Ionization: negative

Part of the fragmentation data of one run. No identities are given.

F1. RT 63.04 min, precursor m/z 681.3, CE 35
467.1(45)  509.1(175)  550.8(1000)  551.8(202)  592.9(958)  593.9(259)  596.5(27)  633.9(40)  634.9(312)  635.8(69)  646.3(22)  647.3(30)

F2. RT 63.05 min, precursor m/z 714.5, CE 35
255.1(511)  256.3(77)  277.1(615)  278.2(98)  279.2(1000)  280.1(208)  452.1(255)  453.2(64)  458.0(29)  459.2(45)  668.3(25)  671.0(47)

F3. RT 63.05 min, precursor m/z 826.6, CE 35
764.3(286)  765.7(241)  766.4(1000)  767.3(293)

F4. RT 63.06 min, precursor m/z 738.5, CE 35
277.2(34)  279.2(1000)  280.2(142)  476.3(166)  477.3(23)  669.2(28)  670.3(28)

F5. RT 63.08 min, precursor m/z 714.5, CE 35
255.2(444)  256.3(87)  277.1(583)  278.1(138)  279.2(1000)  280.3(146)  434.3(26)  452.2(214)  453.2(42)  459.2(35)  475.9(31)  668.0(21)  671.3(64)

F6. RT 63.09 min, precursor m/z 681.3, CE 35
208.0(34)  209.1(29)  439.2(35)  466.8(87)  482.9(28)  490.8(70)  508.9(357)  509.9(47)  532.9(29)  550.9(1000)  552.0(206)  593.0(976)  594.1(309)  612.5(56)  634.8(469)  635.8(170)  636.9(30)  646.3(52)  647.1(33)  653.3(48)  662.1(71)  663.3(39)

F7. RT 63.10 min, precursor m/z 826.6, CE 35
764.4(313)  765.5(182)  766.3(1000)  767.4(375)  779.2(31)

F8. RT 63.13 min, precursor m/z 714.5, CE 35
255.2(490)  256.2(65)  277.2(707)  278.4(162)  279.2(1000)  280.2(150)  452.2(345)  453.2(42)  459.2(47)  476.1(50)  646.6(24)  670.9(73)

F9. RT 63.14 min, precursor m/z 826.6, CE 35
764.2(250)  765.5(198)  766.3(1000)  767.4(298)  779.6(29)

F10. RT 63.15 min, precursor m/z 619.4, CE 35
311.1(150)  335.3(245)  368.9(129)  437.3(197)  462.8(288)  475.2(85)  482.6(546)  483.4(185)  512.1(97)  535.9(105)  549.8(293)  550.7(361)  551.6(710)  552.3(659)  571.7(329)  572.6(423)  573.7(1000)  574.7(148)  575.9(161)  586.4(330)  602.4(202)  617.5(266)

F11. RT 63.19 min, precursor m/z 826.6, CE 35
764.4(289)  765.5(161)  766.3(1000)  767.3(278)

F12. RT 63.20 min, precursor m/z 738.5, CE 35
277.2(37)  279.2(1000)  280.2(174)  476.3(163)  668.9(27)

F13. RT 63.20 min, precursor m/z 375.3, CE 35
134.0(92)  149.1(164)  230.8(61)  235.3(156)  277.0(207)  284.2(76)  289.0(321)  289.9(153)  290.9(135)  306.1(315)  307.2(298)  328.5(1000)  329.8(760)  330.7(919)  331.8(595)  332.8(84)  343.4(85)  348.8(76)  355.0(184)  357.2(207)  359.2(318)  374.9(118)

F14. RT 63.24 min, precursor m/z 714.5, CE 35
255.2(497)  256.3(61)  277.2(483)  278.2(76)  279.2(1000)  280.2(167)  452.1(251)  453.2(46)  459.3(26)  476.2(31)  667.0(24)  668.0(21)  671.1(40)

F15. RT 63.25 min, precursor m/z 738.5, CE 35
279.1(1000)  280.2(153)  458.2(36)  476.2(165)  477.2(28)  668.8(26)  693.2(27)

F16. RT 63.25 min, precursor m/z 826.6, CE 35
764.2(247)  765.4(188)  766.3(1000)  767.3(280)

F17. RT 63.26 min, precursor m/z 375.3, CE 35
238.7(108)  269.1(56)  289.9(68)  291.0(152)  291.8(63)  295.1(83)  305.9(115)  306.8(344)  309.6(89)  317.1(125)  319.2(72)  322.3(85)  327.8(69)  328.6(383)  329.6(913)  330.9(1000)  331.7(244)  332.8(118)  355.2(116)  356.0(166)  357.9(62)  373.2(139)

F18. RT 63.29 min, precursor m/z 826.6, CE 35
279.2(30)  764.3(301)  765.7(347)  766.4(1000)  767.4(322)  779.4(47)

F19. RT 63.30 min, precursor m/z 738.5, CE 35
277.3(28)  279.1(1000)  280.2(140)  458.4(24)  476.1(122)  477.3(42)  600.8(27)  668.9(27)  693.0(22)

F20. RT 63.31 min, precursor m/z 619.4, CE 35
255.2(515)  282.8(166)  367.0(265)  391.3(393)  409.3(223)  419.0(249)  433.2(271)  465.0(178)  483.6(227)  514.5(201)  536.7(258)  541.3(313)  549.0(212)  551.0(744)  552.0(493)  561.2(209)  572.1(282)  572.8(278)  573.8(1000)  599.4(221)  601.4(224)  619.2(329)

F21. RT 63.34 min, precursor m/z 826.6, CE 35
764.3(237)  765.5(133)  766.4(1000)  767.3(278)

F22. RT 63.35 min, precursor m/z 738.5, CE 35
279.2(1000)  280.3(156)  476.2(184)  477.2(33)  676.3(26)  692.9(62)

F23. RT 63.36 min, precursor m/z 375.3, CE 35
144.9(52)  163.0(38)  190.8(63)  226.8(63)  255.0(76)  270.0(119)  270.7(75)  276.0(43)  286.2(52)  288.8(118)  290.0(185)  305.9(44)  306.9(361)  308.6(57)  311.0(61)  328.6(154)  329.9(1000)  330.8(706)  332.0(203)  333.1(206)  346.8(209)  358.0(127)

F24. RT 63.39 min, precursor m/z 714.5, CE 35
255.2(438)  256.3(57)  277.1(496)  278.4(155)  279.2(1000)  280.2(150)  434.3(34)  452.2(273)  453.2(48)  456.0(23)  459.0(42)  460.2(20)  667.1(27)  671.2(52)

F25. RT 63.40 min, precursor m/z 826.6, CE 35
764.3(264)  765.5(167)  766.4(1000)  767.3(280)  779.4(29)

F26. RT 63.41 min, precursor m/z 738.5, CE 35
277.1(25)  279.2(1000)  280.2(144)  458.1(26)  476.2(97)  477.3(59)  669.1(23)  692.0(34)

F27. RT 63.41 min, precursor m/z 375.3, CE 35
127.8(156)  162.9(82)  195.2(148)  281.0(95)  285.6(195)  291.0(471)  305.1(214)  306.1(350)  307.0(436)  307.7(96)  316.7(197)  328.7(1000)  329.4(170)  330.0(475)  330.8(747)  331.9(208)  335.0(118)  344.1(196)  353.8(75)  356.4(90)  373.4(125)  375.4(341)

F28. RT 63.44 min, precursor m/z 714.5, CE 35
255.2(431)  256.3(74)  277.1(454)  278.2(129)  279.2(1000)  280.2(170)  434.2(25)  452.3(244)  453.2(62)  459.2(41)  476.2(30)  671.0(32)

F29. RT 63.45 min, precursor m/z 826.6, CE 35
279.2(21)  764.3(238)  765.5(197)  766.4(1000)  767.4(313)

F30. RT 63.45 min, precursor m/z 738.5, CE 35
279.2(1000)  280.3(196)  476.2(170)  477.3(34)  669.0(21)
